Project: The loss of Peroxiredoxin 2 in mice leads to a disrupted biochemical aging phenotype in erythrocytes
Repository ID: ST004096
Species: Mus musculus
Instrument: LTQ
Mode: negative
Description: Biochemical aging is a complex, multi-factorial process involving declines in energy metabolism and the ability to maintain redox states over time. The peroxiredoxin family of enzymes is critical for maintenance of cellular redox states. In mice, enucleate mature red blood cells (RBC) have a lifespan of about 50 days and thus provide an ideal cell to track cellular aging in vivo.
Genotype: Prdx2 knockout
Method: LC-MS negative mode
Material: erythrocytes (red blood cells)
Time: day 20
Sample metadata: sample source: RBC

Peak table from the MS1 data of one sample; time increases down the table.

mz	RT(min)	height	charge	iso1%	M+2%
343.7	6.44	1.9e3	-	-	-
467.8	6.44	1.6e3	-	-	-
623.9	6.44	1.4e3	-	-	-
359.0	6.44	2.2e3	-	-	-
362.0	6.44	1.9e3	-	-	-
583.6	6.44	1.6e3	-	-	-
462.5	6.44	1.6e3	-	-	-
412.8	6.44	1.5e3	-	-	-
466.8	6.44	1.4e3	-	-	-
360.5	6.45	3.1e3	-	-	-
288.5	6.45	2.0e3	-	-	-
568.1	6.45	2.0e3	-	-	-
478.0	6.45	1.7e3	-	-	-
346.6	6.45	1.3e3	-	-	-
144.3	6.46	7.5e3	-	-	-
250.3	6.46	5.0e3	-	-	-
265.3	6.46	3.6e3	-	-	-
289.1	6.46	2.6e3	-	-	-
562.7	6.46	2.0e3	-	-	-
634.9	6.46	2.0e3	-	-	-
394.8	6.46	1.9e3	-	-	-
308.5	6.46	1.8e3	-	-	-
424.6	6.46	1.6e3	-	-	-
324.6	6.46	1.5e3	-	-	-
439.2	6.46	1.5e3	-	-	-
408.8	6.47	1.9e3	-	-	-
438.7	6.47	1.9e3	-	-	-
543.1	6.47	1.6e3	-	-	-
459.3	6.47	1.5e3	-	-	-
555.8	6.47	1.3e3	-	-	-
422.5	6.47	1.3e3	-	-	-
432.7	6.47	2.2e3	-	-	-
517.7	6.47	1.8e3	-	-	-
474.3	6.47	1.7e3	-	-	-
518.6	6.47	1.7e3	-	-	-
397.0	6.47	1.7e3	-	-	-
460.5	6.47	1.6e3	-	-	-
393.7	6.47	1.6e3	-	-	-
451.8	6.47	1.5e3	-	-	-
596.0	6.47	1.5e3	-	-	-
441.3	6.47	1.3e3	-	-	-
340.7	6.48	3.8e3	-	-	-
258.4	6.48	2.7e3	-	-	-
433.8	6.48	1.6e3	-	-	-
740.1	6.48	1.6e3	-	-	-
455.9	6.48	1.3e3	-	-	-
639.9	6.48	1.3e3	-	-	-
427.6	6.49	2.1e3	-	-	-
561.6	6.49	1.7e3	-	-	-
447.0	6.49	1.6e3	-	-	-
221.2	6.50	2.9e3	-	-	-
381.3	6.50	1.9e3	-	-	-
500.8	6.50	1.8e3	-	-	-
573.4	6.50	1.7e3	-	-	-
337.0	6.50	1.5e3	-	-	-
481.2	6.50	1.5e3	-	-	-
388.7	6.50	1.4e3	-	-	-
351.0	6.51	3.3e3	-	-	-
352.5	6.51	2.1e3	-	-	-
353.5	6.51	1.7e3	-	-	-
426.0	6.51	1.5e3	-	-	-
435.4	6.51	1.3e3	-	-	-
363.5	6.52	4.4e3	-	-	-
351.3	6.52	2.9e3	-	-	-
362.4	6.52	1.7e3	-	-	-
416.0	6.52	1.7e3	-	-	-
500.4	6.52	1.5e3	-	-	-
287.8	6.52	2.8e3	-	-	-
266.6	6.52	1.7e3	-	-	-
525.8	6.52	1.3e3	-	-	-
412.7	6.52	1.3e3	-	-	-
302.3	6.53	3.1e3	-	-	-
315.8	6.53	2.5e3	-	-	-
429.4	6.53	1.3e3	-	-	-
344.8	6.55	1.7e3	-	-	-
374.8	6.55	1.6e3	-	-	-
532.9	6.55	1.3e3	-	-	-
541.3	6.55	1.3e3	-	-	-
354.8	6.55	2.3e3	-	-	-
412.4	6.55	2.2e3	-	-	-
312.6	6.55	1.8e3	-	-	-
399.7	6.55	1.7e3	-	-	-
398.7	6.55	1.6e3	-	-	-
156.3	6.56	3.4e3	-	-	-
282.5	6.57	4.8e3	-	-	-
156.2	6.57	1.5e3	-	-	-
329.0	6.58	3.6e3	-	-	-
560.2	6.58	1.8e3	-	-	-
332.9	6.59	1.4e3	-	-	-
343.1	6.59	1.3e3	-	-	-
327.5	6.60	2.0e3	-	-	-
418.0	6.60	1.5e3	-	-	-
387.0	6.60	1.3e3	-	-	-
268.6	6.61	1.8e3	-	-	-
478.6	6.61	1.4e3	-	-	-
326.6	6.61	1.9e3	-	-	-
251.2	6.62	2.5e3	-	-	-
250.3	6.63	2.5e3	-	-	-
484.3	6.63	1.3e3	-	-	-
331.3	6.64	1.8e3	-	-	-
